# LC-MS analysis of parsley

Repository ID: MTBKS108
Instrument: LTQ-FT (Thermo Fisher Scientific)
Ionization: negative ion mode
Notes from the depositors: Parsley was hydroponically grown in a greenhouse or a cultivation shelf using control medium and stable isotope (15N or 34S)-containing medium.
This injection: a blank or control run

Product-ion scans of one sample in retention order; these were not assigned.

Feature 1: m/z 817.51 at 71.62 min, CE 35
VS (>50%): 537.34	561.40. S (20-50%): 538.51. M (5-20%): 771.84	441.69	799.23	483.46	613.54	565.40	714.06	587.56	687.77	425.30. W (<5%): 457.32	743.67	307.38	752.54	459.54.

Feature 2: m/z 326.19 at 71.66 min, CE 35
VS (>50%): 184.04	182.97	326.24. S (20-50%): 185.11. M (5-20%): 261.31	308.34	185.99	307.44	262.27	170.03	281.81. W (<5%): 197.00	281.02	263.21	240.12	290.24	305.78	267.45.

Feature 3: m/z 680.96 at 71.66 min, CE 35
VS (>50%): 663.12	617.36	662.20	430.97	391.11	636.86	664.59. S (20-50%): 255.03	380.98	392.20	634.43	612.22	636.14	660.57	269.15	586.15	590.32	644.28.

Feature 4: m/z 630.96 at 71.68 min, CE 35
VS (>50%): 587.12	584.23	380.85	331.11	612.81	613.54	585.01. S (20-50%): 244.11	455.90	318.90	590.91	431.33	281.10	384.31	524.51	545.47	600.55	517.48.

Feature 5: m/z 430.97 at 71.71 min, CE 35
VS (>50%): 413.23	169.00	386.57	281.08	385.24	414.22. S (20-50%): 395.36	412.17	391.15	387.61	411.05	370.25	145.17	430.95. M (5-20%): 409.41	377.36	388.28	288.99.

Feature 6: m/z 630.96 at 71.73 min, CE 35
VS (>50%): 612.54	586.52	319.10. S (20-50%): 460.38	438.32	599.24	369.12	551.17	218.84	332.26	611.27	584.45	583.55	381.07	471.97	432.40. M (5-20%): 585.23	494.45.

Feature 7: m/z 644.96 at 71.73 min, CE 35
VS (>50%): 581.05. W (<5%): 609.47	608.31	625.09	626.25	447.79.

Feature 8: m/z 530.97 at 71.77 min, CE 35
VS (>50%): 512.75	281.07	513.35	434.37	331.11. S (20-50%): 486.34	484.38	496.23	495.29	504.39	339.26	243.31	493.22	475.99	269.00	168.88	381.07	416.86.

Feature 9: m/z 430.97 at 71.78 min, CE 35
VS (>50%): 281.07	169.06	412.72	413.48. S (20-50%): 386.43	385.23	394.07	395.12	430.91	269.34	368.56. M (5-20%): 384.19	390.34	402.16	209.26	392.12	377.16	350.45.

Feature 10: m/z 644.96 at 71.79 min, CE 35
VS (>50%): 581.07. W (<5%): 624.90	585.24	608.56	529.23	626.32	598.09	314.05.

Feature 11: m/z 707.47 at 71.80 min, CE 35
VS (>50%): 277.30	280.39	279.47	278.64. S (20-50%): 447.21	662.61	628.06	664.13	689.65. M (5-20%): 459.27	665.63	688.14	584.88	445.05	536.42	671.46	691.32	650.39.

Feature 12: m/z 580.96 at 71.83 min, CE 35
VS (>50%): 281.11	331.08	562.29. S (20-50%): 168.84	484.13	431.20	380.95	536.37	542.80	537.28. M (5-20%): 282.44	560.24	374.15	549.19	519.88	521.48	563.38	535.19.

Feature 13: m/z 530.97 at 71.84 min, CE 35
VS (>50%): 512.29	513.47	330.81	280.98	434.26	511.14. S (20-50%): 443.13	494.22	472.63	471.39	299.03	457.32	170.94	466.76	380.72	256.13	470.42	503.13.

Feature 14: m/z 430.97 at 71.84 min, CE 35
VS (>50%): 412.55. S (20-50%): 413.38	281.01	169.05	415.34	386.83	342.37	384.95	371.29	393.89	387.47	402.95. M (5-20%): 341.39	231.15	385.58	329.16	373.92	392.54.

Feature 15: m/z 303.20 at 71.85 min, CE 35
VS (>50%): 285.25. W (<5%): 287.29.

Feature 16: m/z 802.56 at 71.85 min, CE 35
VS (>50%): 742.45. M (5-20%): 756.29	654.97	452.53	694.10	784.40. W (<5%): 471.47	779.08	697.06	232.15	759.14	764.45	723.24	707.51	387.14.

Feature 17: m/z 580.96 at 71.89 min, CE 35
VS (>50%): 331.21	281.03	381.07	534.93	544.30. S (20-50%): 533.79	363.18	541.99	562.50	168.97	349.44	552.45	491.29	311.09	246.09	296.86	512.81	553.13.

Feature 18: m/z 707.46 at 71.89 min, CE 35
VS (>50%): 279.36	277.30. S (20-50%): 688.97. M (5-20%): 445.39	707.50	661.59	693.12	627.12	616.93	447.09	537.06	622.16	664.41	648.76	602.12	625.64. W (<5%): 638.71	667.15.

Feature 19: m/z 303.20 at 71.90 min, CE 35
VS (>50%): 285.23. W (<5%): 287.15.

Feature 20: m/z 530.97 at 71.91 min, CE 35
VS (>50%): 281.08	513.35	494.21	331.12. S (20-50%): 468.60	500.53	479.34	484.57	459.16	381.16	485.22	440.78	486.95	471.18	511.11	414.21	243.11	326.65.

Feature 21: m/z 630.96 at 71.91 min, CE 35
VS (>50%): 612.25	380.99. S (20-50%): 584.40	587.20	568.03	541.90	281.14	415.30	558.53	594.98	369.09	615.51	370.21	598.92	526.27. M (5-20%): 472.18	198.99	319.18.

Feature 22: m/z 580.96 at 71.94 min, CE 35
VS (>50%): 281.05	381.00	331.10	544.45. S (20-50%): 534.87	562.87	375.34	484.27	293.19	219.00	269.14	537.91. M (5-20%): 515.08	535.98	525.47	495.33	536.89	417.60.

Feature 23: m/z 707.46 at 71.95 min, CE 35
VS (>50%): 279.36	277.19. M (5-20%): 447.34	663.41	445.19	661.14	687.09	326.52	684.48	707.35	654.12	668.81. W (<5%): 645.55	623.57	622.93	550.90	632.23	662.61.

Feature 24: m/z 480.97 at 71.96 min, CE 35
VS (>50%): 281.16	463.18	330.99. S (20-50%): 245.16	419.40	253.26	445.39	460.95	276.98	436.81	434.96	464.21. M (5-20%): 437.44	219.06	183.04	444.22	283.07	313.36.

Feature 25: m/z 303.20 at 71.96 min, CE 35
VS (>50%): 285.26.

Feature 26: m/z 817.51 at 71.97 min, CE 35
VS (>50%): 537.30. S (20-50%): 561.37. M (5-20%): 538.58	771.81	280.27	781.86	645.07	770.22	281.18	817.53	799.22	562.52	628.97	428.14	541.34	732.80. W (<5%): 671.15	499.99.

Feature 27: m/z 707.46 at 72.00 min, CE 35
VS (>50%): 279.23	277.29. M (5-20%): 688.47	447.02	689.76	642.93	535.56	611.25	445.53	557.39	661.38	674.84	639.13	643.90	343.30. W (<5%): 551.41	513.52	626.67.

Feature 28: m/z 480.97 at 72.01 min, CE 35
VS (>50%): 169.01	281.03	463.26	437.22. S (20-50%): 331.11	481.11	273.45	435.53	443.08	445.10	245.05. M (5-20%): 415.09	219.03	236.86	434.93	239.26	333.02	433.56.

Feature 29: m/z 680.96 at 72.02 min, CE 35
VS (>50%): 662.70	636.16	280.94	233.03	601.23. S (20-50%): 473.41	331.29	663.41	602.83	634.27	418.91	431.18	489.44	632.92	269.09	519.11	524.48	638.31.

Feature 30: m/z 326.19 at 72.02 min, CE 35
VS (>50%): 183.99	182.97. S (20-50%): 326.23	184.98	308.21	307.22. M (5-20%): 261.37	186.09	279.46	263.23	281.81	309.40	262.30	264.30	198.09	239.19. W (<5%): 197.32	289.30.
